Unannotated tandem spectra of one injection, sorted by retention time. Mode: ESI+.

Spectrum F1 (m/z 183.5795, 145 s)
161.0658 999
139.0509 431
163.0246 231
126.0401 149
113.9658 141
162.0653 101
148.0592 98
145.0176 82
159.9695 80
139.0308 74
181.0345 67
152.0663 66
109.0275 59
135.0435 56
150.0522 51
122.0368 50
178.9864 47
119.0014 45
116.9820 43
161.0104 40

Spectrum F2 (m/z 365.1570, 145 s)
363.1622 999
365.1584 366
305.1581 76

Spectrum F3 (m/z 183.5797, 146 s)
161.0647 999
139.0530 251
159.9697 195
141.9587 161
163.0289 156
126.0420 148
181.0401 146
97.9684 107
131.9712 96
148.0499 84
168.0620 82
135.0468 75
127.0535 73
161.9825 73
119.0018 66
117.0378 62
143.9704 60
179.9577 60
164.0334 51
181.9490 51
145.0136 47
115.9816 45

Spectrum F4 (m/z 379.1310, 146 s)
377.1424 999
379.1351 610
319.1343 158
277.0934 85
342.0204 57
336.1651 54
251.0797 53
354.8801 52
250.9366 44
265.0885 42

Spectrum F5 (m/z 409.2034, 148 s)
409.2039 999
391.1929 479
407.1837 150
130.0945 100
366.1776 95
283.0013 93
385.0363 86
266.1689 76
379.9987 74
392.1865 69
233.0688 67
273.1617 62
285.0976 62
298.0277 62
342.8383 62
365.1565 62
277.0962 60
287.8389 57
262.9900 55
355.8402 55
251.0784 52
180.9943 50

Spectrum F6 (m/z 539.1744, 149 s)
539.1769 999
419.2246 121
142.9386 104
371.3727 67
418.1466 67
420.2319 61
87.0425 59
246.9183 56
438.2340 56
481.3078 56
537.1740 56
153.0039 54
309.8364 54
494.7826 52
491.0271 50
103.0381 48
495.1061 48
206.9199 45
424.0342 45
330.0856 43
358.9192 41
360.0319 41

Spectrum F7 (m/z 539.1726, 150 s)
539.1779 999
502.0739 101
284.0002 93
408.4964 79
537.1942 77
419.2328 75
375.2012 71
446.8699 71
469.8355 69
197.0262 53
133.0846 51
457.1133 51
428.8868 49
437.2360 49
445.9159 49
152.9500 47
227.9453 47
276.8542 47
537.0465 47
396.8643 45
239.0893 41
391.1862 41

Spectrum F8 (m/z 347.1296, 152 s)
347.1317 999
335.0646 93
203.0532 62
244.8746 57
324.0480 57
317.0450 53
287.1454 51
244.0598 49
246.8512 49
275.0061 46
255.0425 44
300.8626 44
287.2374 42
199.0332 40
283.0246 38
345.1431 35

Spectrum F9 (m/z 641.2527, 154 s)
371.2269 999
372.2321 222
133.0844 212
89.0595 121
156.0113 112
271.0317 95
177.1092 91

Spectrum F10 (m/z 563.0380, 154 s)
293.0134 999
294.0149 135
311.0284 109
271.0340 104
481.2642 93
295.0123 69
156.0119 52
482.2635 48
344.9996 41

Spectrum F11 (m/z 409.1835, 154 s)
407.1884 999
409.1840 147
349.1844 122

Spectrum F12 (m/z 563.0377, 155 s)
293.0151 999
294.0182 206
481.2600 105
156.0122 43

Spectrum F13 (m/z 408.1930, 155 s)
408.1920 999
349.1838 757
350.1853 112

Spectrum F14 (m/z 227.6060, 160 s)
205.0901 999
161.0654 505
207.0528 460
183.0780 456
163.0308 372
181.0395 310
145.0182 290
189.0425 276
126.0461 195
152.0616 175
206.0941 154
148.0574 145
89.0581 132
182.0691 118
139.0489 111
209.0998 98
164.0345 84
100.9905 79
84.9605 70
144.9861 66
163.0621 59
141.9559 57

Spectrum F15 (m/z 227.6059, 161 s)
205.0904 999
183.0758 467
207.0530 362
161.0656 328
163.0294 277
174.0738 167
181.0418 149
145.0193 118
139.0510 115
189.0386 68
217.0077 63
126.0451 53
175.0671 53
196.0906 53
217.2043 53
160.0573 51
204.9477 51
209.0482 48
116.1330 47
148.0536 47
89.0574 45
114.9721 45

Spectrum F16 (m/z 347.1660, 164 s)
347.1670 999
345.1499 102
149.0169 57
275.0922 55
206.9516 45
314.0233 45
287.1481 44
161.0166 42
183.0821 42
309.0305 40
267.0990 39
193.0594 36
247.0505 36
251.0031 36
195.0370 34
244.0109 32
301.1247 32
301.9673 32
306.9265 32

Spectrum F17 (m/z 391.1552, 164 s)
391.1564 999
367.9480 139
312.8928 126
319.1327 116
222.9795 112
366.8636 112
209.0064 109
348.9992 105
361.0107 85
374.2973 85
371.2299 78
389.1364 78
294.9295 68
347.1927 61
365.0301 61
335.1669 54
386.1972 54

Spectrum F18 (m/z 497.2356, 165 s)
497.2371 999
495.2419 904

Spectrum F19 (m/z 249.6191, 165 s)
227.1049 999
233.0704 675
207.0528 577
161.0640 518
163.0265 404
205.0921 320
145.0157 257
189.0415 252
181.0371 251
183.0763 188
225.0638 101
139.0553 69
208.0538 66
175.0722 58
152.0620 56
160.0598 56
196.0889 56
153.0512 55
204.1024 53
171.0301 51
235.8888 50
129.0526 48

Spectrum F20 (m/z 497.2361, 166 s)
495.2413 999
497.2365 762

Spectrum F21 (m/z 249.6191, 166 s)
227.1030 999
207.0546 460
161.0631 420
183.0805 417
189.0448 296
205.0899 293
233.0701 271
181.0380 263
174.0719 252
163.0276 214
139.0525 144
145.0182 110
225.0605 100
228.1033 84
218.1000 79
89.0614 73
208.0568 65
196.0840 64
152.1929 54
211.0504 53
221.0683 52
127.0489 51

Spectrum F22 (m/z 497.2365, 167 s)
495.2413 999
497.2355 194
437.2374 79

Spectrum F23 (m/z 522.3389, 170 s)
503.3058 999
520.3330 931
89.0593 573
133.0855 538
177.1122 255
504.3090 226
221.1387 76
522.3384 60
505.3121 48
415.2523 41

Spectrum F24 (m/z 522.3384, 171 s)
503.3059 999
520.3331 904
133.0856 452
89.0595 421
504.3098 249
177.1121 191
221.1382 69
505.3127 58
522.3376 55
265.1649 49

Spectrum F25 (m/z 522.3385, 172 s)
503.3055 999
520.3330 924
133.0856 502
89.0596 454
177.1120 264
504.3098 246
221.1382 67
505.3112 55
522.3415 55
87.0440 42

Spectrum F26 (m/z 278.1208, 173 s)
278.1231 999
183.0739 255
174.0720 180
205.0862 180
225.0898 160
251.0792 144
227.1114 121
177.0600 114
147.0402 108
207.0554 108
258.9175 108
145.0175 98
146.0426 95
161.0672 95
180.0910 95
235.0803 95
178.0426 91
215.0188 91
217.0950 88
157.0199 85
249.1107 85
205.0204 75

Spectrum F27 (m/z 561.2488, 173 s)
561.2515 999
503.2961 210
558.2668 121
147.0658 108
319.1669 94
475.5493 94
133.0860 88
489.9319 88
556.0009 88
173.2073 83
256.8393 83
425.1870 83
279.1331 80
299.0970 72
235.2388 69
278.9437 69
433.2195 69
462.1407 69
229.0149 66
384.0177 66
131.0160 63
175.0991 63

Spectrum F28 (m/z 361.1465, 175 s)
361.1515 999
319.3873 99
245.0611 75
315.0891 54
241.1667 52
349.6631 52
231.1362 50
339.9526 47
225.1726 45
328.0915 45
255.1850 43
237.9296 40
337.9457 40
210.0429 38
226.9911 38
265.0154 36
309.9848 36
313.8521 36
352.9701 36
163.1171 34
338.1230 34
228.0939 32

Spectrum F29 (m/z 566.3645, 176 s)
564.3594 999
547.3319 706
89.0596 330
133.0858 330
548.3367 165
177.1117 146
566.3645 54
221.1380 41

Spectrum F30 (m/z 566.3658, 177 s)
564.3588 999
547.3322 679
133.0856 319
89.0596 290
548.3356 171
177.1117 152
566.3647 62
221.1372 46

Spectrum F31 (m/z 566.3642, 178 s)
564.3598 999
547.3324 703
133.0851 347
89.0595 326
177.1125 181
548.3356 157
566.3622 59
134.0894 44
221.1389 41

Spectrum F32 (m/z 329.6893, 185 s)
89.0591 999
166.0900 496
133.0868 451
188.1037 397
144.0766 334
177.1082 205
221.1378 109
107.0719 86
90.0619 81
134.0873 70
283.1742 57
175.0977 46
210.1155 44
265.1680 43
87.0446 41

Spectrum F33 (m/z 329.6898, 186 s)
89.0598 999
188.1032 535
166.0900 486
133.0854 426
144.0776 404
177.1115 137
232.1320 119
134.0900 113
221.1385 107
149.0363 59
87.0454 56
239.1394 56
166.0598 54
153.0862 53
90.0346 46
131.0777 46
210.1179 46
197.1068 41
130.9863 40
219.0762 40

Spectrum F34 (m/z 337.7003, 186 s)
89.0606 999
144.0769 999
133.0862 724
315.1576 690
251.0817 673
166.0899 668
188.1056 492
205.0912 359
329.1831 345
329.6927 320
177.1143 303
207.0531 286
163.0284 280
293.1412 271
218.0974 249
315.6609 249
233.0662 218
139.0521 190
271.1372 190
277.0951 190
321.1247 184
181.0376 164

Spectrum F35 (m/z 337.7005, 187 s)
89.0598 999
166.0894 789
315.1599 517
161.0639 428
144.0767 397
207.0559 339
173.0797 268
133.0873 259
189.0426 245
277.0986 236
315.6638 236
188.1047 232
218.0945 223
279.1468 218
210.1180 205
251.0755 183
139.0572 178
233.0649 178
216.8860 174
276.1505 174
196.0898 169
227.1007 169

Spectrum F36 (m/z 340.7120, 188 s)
89.0593 999
133.0855 881
177.1126 414
155.0995 273
124.0804 241
102.0676 200
80.0544 176
221.1389 106
146.0930 73
90.0632 61
199.1253 60
87.0455 54
134.0882 48
164.1032 48
107.0685 46
142.0913 44
131.0694 41

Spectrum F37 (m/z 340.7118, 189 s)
89.0593 999
133.0856 790
177.1125 387
155.1003 245
80.0541 140
124.0810 140
102.0682 101
146.0935 86
199.1256 76
221.1407 60
134.0876 50
87.0460 41

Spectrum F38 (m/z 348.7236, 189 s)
89.0596 999
133.0851 896
177.1125 651
144.0772 300
166.0885 207
155.0986 194
199.1250 180
124.0799 156
102.0683 138
188.1050 129
221.1359 123
146.0941 109
243.1485 94
340.2112 90
87.0421 87
210.1180 80
175.0976 79
80.0564 78
131.0690 76
134.0886 76
283.1699 64
327.2098 53

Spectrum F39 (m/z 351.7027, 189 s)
89.0597 999
133.0854 709
166.0898 660
144.0766 491
188.1041 292
177.1130 192
210.1163 190
232.1304 92
283.1747 82
107.0679 68
87.0422 66
254.1427 60
221.1391 56
91.0657 52
175.0942 45

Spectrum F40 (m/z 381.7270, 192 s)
89.0593 999
133.0857 707
166.0899 419
373.2127 414
177.1113 381
144.0763 324
188.1030 239
254.1408 205
210.1155 178
233.0702 126
232.1308 99
373.7154 89
221.1380 88
362.2172 81
276.1565 77
362.7296 70
155.0988 69
277.0945 67
252.0887 62
178.1140 58
351.2046 57
207.0539 55

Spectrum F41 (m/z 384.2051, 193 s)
384.2042 999
89.0598 113
381.6971 54
133.0858 50
166.0907 39
177.1090 28
188.1031 26
144.0779 25
382.1993 25
373.7141 20
373.2122 16
210.1183 16
90.0614 14
232.1309 14
254.1417 13
221.1393 12
283.1734 11
134.0884 10
251.0773 8
199.0946 8
299.6960 7
161.0639 7

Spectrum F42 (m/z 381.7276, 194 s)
89.0596 999
188.1037 643
133.0855 557
166.0912 471
177.1123 398
144.0785 268
232.1289 195
283.1785 177
373.2108 171
210.1169 135
218.1015 125
277.0971 107
195.0933 104
321.1255 97
102.0665 96
221.1379 94
189.0469 93
293.1478 93
329.1800 76
359.1814 76
217.1175 75
233.0707 73

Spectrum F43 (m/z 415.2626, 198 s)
89.0594 999
133.0867 649
177.1127 415
144.0772 262
188.1015 235
413.2064 184
166.0897 159
221.1381 156
406.2510 140
102.0680 117
199.1257 102
406.7504 102
146.0942 101
243.1518 73
232.1257 64
415.2615 64
407.2591 60
413.6989 60
254.1429 57
134.0884 53
124.0802 51
178.1140 50

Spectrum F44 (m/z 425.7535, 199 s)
89.0606 999
133.0848 740
417.2410 713
166.0908 572
177.1127 496
144.0772 312
188.1040 289
210.1169 244
417.7447 225
232.1308 196
254.1432 175
418.2374 141
406.2481 133
221.1370 116
276.1565 115
243.1563 105
155.0978 77
320.1833 75
175.0924 73
233.1338 65
265.1646 64
395.7350 57

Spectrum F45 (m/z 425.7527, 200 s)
89.0593 999
177.1116 742
133.0844 714
417.2417 652
210.1176 573
166.0904 499
188.1037 377
417.7413 374
221.1388 209
144.0795 206
232.1304 200
173.0781 195
254.1488 170
406.2348 118
124.0811 99
175.1019 91
233.0756 79
87.0455 77
103.0411 76
406.7445 74
283.1673 71
163.0944 68

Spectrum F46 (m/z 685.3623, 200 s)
685.3617 999
683.3340 46
681.3978 32
683.4250 27
308.8574 24
682.4141 24
682.3219 21
371.1140 19
566.8082 19
444.5316 19
527.2859 19
140.9944 18
596.1376 17
641.3751 17
205.1041 17
385.0665 17
339.2125 16
379.0848 16
587.3019 16
673.3217 16
683.1508 16
133.0888 15

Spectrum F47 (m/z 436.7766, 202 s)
89.0596 999
133.0858 825
177.1135 410
199.1262 319
221.1382 187
243.1486 175
188.1057 172
155.0999 171
144.0765 135
210.1157 127
102.0676 95
435.2228 94
124.0827 88
428.2659 78
265.1625 74
80.0561 61
232.1313 61
166.0874 58
428.7621 56
146.0937 54
134.0898 43
263.1583 41

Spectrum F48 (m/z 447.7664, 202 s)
133.0874 999
439.2515 617
89.0597 616
177.1116 474
166.0897 374
439.7581 339
144.0768 325
232.1301 321
188.1076 306
210.1174 211
428.2572 175
221.1408 155
254.1432 143
276.1505 132
243.1512 120
440.2554 106
265.1648 99
219.1199 96
117.0900 94
437.2794 91
131.0691 90
175.1006 84

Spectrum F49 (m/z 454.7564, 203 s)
133.0870 999
89.0604 828
446.2430 773
177.1125 654
103.0401 449
446.7428 285
166.0907 218
195.0891 215
453.1692 210
239.1163 202
276.1581 189
175.0951 187
283.1446 184
147.0652 179
406.2537 166
435.7562 166
199.1266 135
107.0686 119
181.0681 119
254.1552 119
423.3756 117
443.7682 112

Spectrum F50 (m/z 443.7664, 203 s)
89.0598 999
133.0855 687
177.1160 283
103.0404 263
131.0719 206
87.0426 186
272.1540 177
442.2114 173
436.7701 154
111.0766 141
371.2373 135
406.7516 132
147.0629 129
227.1085 129
435.2551 125
221.1360 122
243.1497 122
250.1385 122
309.1712 119
121.0832 116
164.1054 116
383.1281 116

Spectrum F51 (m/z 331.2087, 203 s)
329.1928 999
149.1307 853
251.2868 829
177.0159 780
131.0000 609
143.0155 609
329.6725 609
239.1210 585
193.0043 560
223.0835 560
267.1823 560
301.1201 560
227.0930 536
256.0819 536
309.8920 536
149.9376 512
242.0386 512
283.0424 512
313.1491 512
276.9525 488
313.0207 463

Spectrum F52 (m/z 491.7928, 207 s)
89.0592 999
483.2789 892
133.0851 767
166.0917 559
177.1119 508
483.7834 508
254.1412 417
210.1164 416
232.1288 310
155.0994 262
188.1053 238
472.2900 228
221.1409 216
144.0766 194
480.7996 172
283.1723 170
472.7989 153
276.1577 138
298.1686 132
481.3038 127
175.0953 126
134.0891 107

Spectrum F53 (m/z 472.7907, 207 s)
133.0857 999
89.0593 622
177.1143 431
199.1264 315
221.1407 281
155.0987 218
243.1547 139
124.0804 119
239.1522 94
131.0713 85
87.0424 71
164.1029 70
146.0950 65
175.0937 62
371.2322 60
327.1977 57
265.1627 48
80.0570 45

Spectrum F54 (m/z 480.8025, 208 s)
89.0596 999
133.0846 623
177.1126 324
87.0460 242
188.1045 241
221.1390 172
199.1234 149
166.0881 139
124.0803 132
155.0990 127
134.0857 104
479.2495 99
219.1169 89
107.0733 85
144.0765 85
459.2920 82
102.0680 72
146.0880 70
173.1122 59
311.9797 59
153.0844 58
472.2873 55

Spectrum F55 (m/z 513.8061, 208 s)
133.0856 999
89.0591 671
505.2930 632
513.8052 513
177.1124 482
254.1424 407
505.7940 403
188.1034 251
210.1159 215
276.1539 186
502.8177 183
494.3046 181
506.3037 178
221.1409 165
232.1277 154
503.3083 133
144.0777 126
90.0612 113
189.1093 101
166.0876 97
512.2772 83
483.2902 81

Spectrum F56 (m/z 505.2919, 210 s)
89.0588 999
133.0854 642
177.1133 576
188.1058 426
166.0895 373
221.1378 362
254.1406 336
199.1261 299
502.8172 230
144.0762 214
87.0427 153
102.0646 148
435.2219 143
155.0978 137
210.1167 132
239.1142 132
494.8087 130
503.1716 122
247.1087 119
265.1679 116
495.2933 116
327.2025 111

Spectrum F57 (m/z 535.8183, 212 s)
133.0855 999
527.3031 926
535.8161 739
89.0600 691
527.8054 676
177.1124 579
254.1409 234
525.3254 222
276.1562 218
221.1390 216
144.0771 213
210.1167 213
528.3187 211
232.1250 194
188.1023 187
516.3146 185
524.8321 177
265.1655 171
166.0906 157
90.0622 118
134.0885 116
237.0756 103

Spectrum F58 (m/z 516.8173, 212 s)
133.0843 999
89.0607 894
177.1116 751
221.1402 371
87.0422 213
243.1545 206
124.0809 200
102.0679 186
199.1235 181
155.1010 150
153.0817 119
190.1221 116
168.1133 101
117.0924 92
103.0399 83
146.0948 83
265.1662 82
149.9007 80
80.0537 78
286.1086 72
355.0623 70
107.0702 69

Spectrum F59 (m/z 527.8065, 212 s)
89.0594 999
133.0871 901
177.1128 536
221.1380 293
166.0913 275
144.0793 241
188.1011 176
87.0450 163
210.1146 159
90.0627 139
525.2704 138
134.0858 136
254.1409 118
397.2333 114
243.1493 107
298.1684 105
80.0550 85
265.1689 83
232.1254 81
399.0949 76
327.2010 74
164.1023 72

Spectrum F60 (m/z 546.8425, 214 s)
89.0594 999
133.0857 769
177.1124 451
545.2897 418
87.0420 249
188.1051 210
144.0772 204
243.1506 194
232.1295 129
254.1438 120
166.0918 115
265.1650 111
210.1131 106
155.0978 97
221.1395 82
199.1228 72
274.1783 60
295.6906 60
276.1568 57
199.0970 55
521.3018 54
287.1765 50

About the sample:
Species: Homo sapiens
Mass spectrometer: maXis
Study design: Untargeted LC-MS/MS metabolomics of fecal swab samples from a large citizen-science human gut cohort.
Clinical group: unhealthy (not otherwise specified)
Extract: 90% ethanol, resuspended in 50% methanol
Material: feces
Title: AmericanGut3K dataset
